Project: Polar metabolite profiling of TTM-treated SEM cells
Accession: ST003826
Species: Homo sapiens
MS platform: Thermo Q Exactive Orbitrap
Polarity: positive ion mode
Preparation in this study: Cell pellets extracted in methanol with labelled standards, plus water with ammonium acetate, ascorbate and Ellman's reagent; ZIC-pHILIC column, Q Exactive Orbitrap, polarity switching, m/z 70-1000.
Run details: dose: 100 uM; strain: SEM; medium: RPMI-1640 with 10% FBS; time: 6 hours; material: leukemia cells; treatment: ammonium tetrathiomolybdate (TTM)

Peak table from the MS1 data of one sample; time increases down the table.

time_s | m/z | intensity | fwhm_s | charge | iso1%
386 | 181.029 | 1.3e5 | 24 | - | -
386 | 155.107 | 1.2e5 | 32 | - | -
386 | 449.339 | 1.1e5 | 10 | - | -
386 | 292.084 | 9.3e4 | 13 | - | -
387 | 219.098 | 5.2e5 | 92 | - | -
387 | 365.998 | 3.4e5 | 15 | - | -
387 | 440.945 | 1.6e5 | 31 | - | -
387 | 302.017 | 1.3e5 | 18 | - | -
387 | 103.131 | 1.1e5 | 8 | - | -
387 | 390.104 | 9.2e4 | 6 | - | -
388 | 247.129 | 6.2e5 | 20 | - | -
388 | 297.193 | 9.9e4 | 9 | - | -
389 | 165.052 | 3.0e5 | 29 | - | -
389 | 273.072 | 1.4e5 | 15 | - | -
389 | 154.134 | 1.1e5 | 10 | - | -
390 | 277.112 | 2.1e5 | 42 | - | -
390 | 164.092 | 1.7e5 | 33 | - | -
392 | 436.144 | 8.9e5 | 15 | - | -
392 | 263.158 | 2.6e5 | 18 | - | -
392 | 116.046 | 2.4e5 | 16 | - | -
392 | 281.077 | 2.2e5 | 23 | - | -
392 | 357.130 | 2.0e5 | 54 | - | -
392 | 210.101 | 1.9e5 | 76 | - | -
392 | 268.094 | 1.8e5 | 14 | - | -
392 | 351.141 | 1.7e5 | 27 | - | -
392 | 408.115 | 1.2e5 | 16 | - | -
393 | 262.129 | 7.4e5 | 16 | - | -
393 | 271.093 | 6.5e5 | 24 | - | -
393 | 128.071 | 3.5e5 | 27 | - | -
393 | 250.052 | 2.4e5 | 45 | - | -
393 | 243.061 | 2.0e5 | 18 | - | -
393 | 228.107 | 1.9e5 | 21 | - | -
393 | 270.061 | 1.8e5 | 33 | - | -
393 | 211.108 | 1.7e5 | 24 | - | -
393 | 339.120 | 1.5e5 | 12 | - | -
393 | 329.099 | 1.5e5 | 32 | - | -
394 | 130.050 | 6.3e5 | 18 | - | -
394 | 289.056 | 3.7e5 | 33 | - | -
394 | 257.077 | 3.3e5 | 21 | - | -
394 | 214.083 | 2.9e5 | 17 | - | -
394 | 229.155 | 1.7e5 | 23 | - | -
394 | 319.067 | 1.4e5 | 13 | - | -
395 | 118.123 | 1.0e6 | 24 | - | -
395 | 180.066 | 9.6e5 | 14 | - | -
395 | 284.125 | 8.1e5 | 13 | - | -
395 | 286.104 | 5.9e5 | 24 | - | -
395 | 367.006 | 5.1e5 | 17 | - | -
395 | 172.025 | 4.9e5 | 20 | - | -
395 | 355.115 | 4.7e5 | 21 | - | -
395 | 176.140 | 4.0e5 | 24 | - | -
395 | 267.098 | 3.8e5 | 32 | - | -
395 | 275.077 | 3.0e5 | 15 | - | -
395 | 337.054 | 1.8e5 | 12 | - | -
395 | 295.093 | 1.7e5 | 51 | - | -
395 | 265.082 | 1.6e5 | 20 | - | -
395 | 380.120 | 1.5e5 | 42 | - | -
395 | 434.131 | 1.5e5 | 31 | - | -
395 | 160.097 | 1.0e5 | 10 | - | -
396 | 385.125 | 3.7e5 | 24 | - | -
396 | 283.093 | 3.6e5 | 18 | - | -
396 | 205.091 | 3.2e5 | 14 | - | -
396 | 266.087 | 1.3e5 | 13 | - | -
396 | 275.088 | 1.2e5 | 6 | - | -
396 | 312.120 | 1.1e5 | 10 | - | -
397 | 318.130 | 9.2e5 | 13 | - | -
397 | 311.088 | 6.1e5 | 13 | - | -
397 | 166.062 | 6.0e5 | 13 | - | -
397 | 242.067 | 5.3e5 | 16 | - | -
397 | 211.072 | 3.7e5 | 36 | - | -
397 | 223.072 | 2.7e5 | 24 | - | -
397 | 113.035 | 2.1e5 | 13 | - | -
397 | 244.101 | 1.9e5 | 10 | - | -
397 | 212.067 | 1.8e5 | 9 | - | -
397 | 348.093 | 1.7e5 | 27 | - | -
397 | 653.106 | 1.7e5 | 12 | - | -
397 | 229.119 | 1.6e5 | 60 | - | -
397 | 265.094 | 1.6e5 | 9 | - | -
397 | 239.067 | 1.4e5 | 8 | - | -
397 | 371.110 | 1.3e5 | 8 | - | -
397 | 294.141 | 1.3e5 | 6 | - | -
397 | 312.072 | 1.3e5 | 6 | - | -
397 | 285.072 | 1.3e5 | 24 | - | -
397 | 316.151 | 1.2e5 | 12 | - | -
397 | 317.087 | 1.2e5 | 12 | - | -
399 | 136.040 | 8.7e5 | 12 | - | -
399 | 143.046 | 8.5e5 | 14 | - | -
399 | 212.056 | 3.4e5 | 23 | - | -
399 | 316.115 | 2.8e5 | 29 | - | -
399 | 108.045 | 2.6e5 | 14 | - | -
399 | 254.067 | 2.5e5 | 28 | - | -
399 | 140.071 | 2.1e5 | 42 | - | -
399 | 352.125 | 1.6e5 | 36 | - | -
399 | 363.141 | 1.5e5 | 15 | - | -
399 | 327.070 | 1.4e5 | 12 | - | -
399 | 258.062 | 1.4e5 | 6 | - | -
399 | 266.067 | 1.3e5 | 7 | - | -
399 | 320.135 | 1.2e5 | 15 | - | -
399 | 337.104 | 1.1e5 | 14 | - | -
400 | 125.035 | 9.0e5 | 17 | - | -
400 | 127.051 | 7.7e5 | 32 | - | -
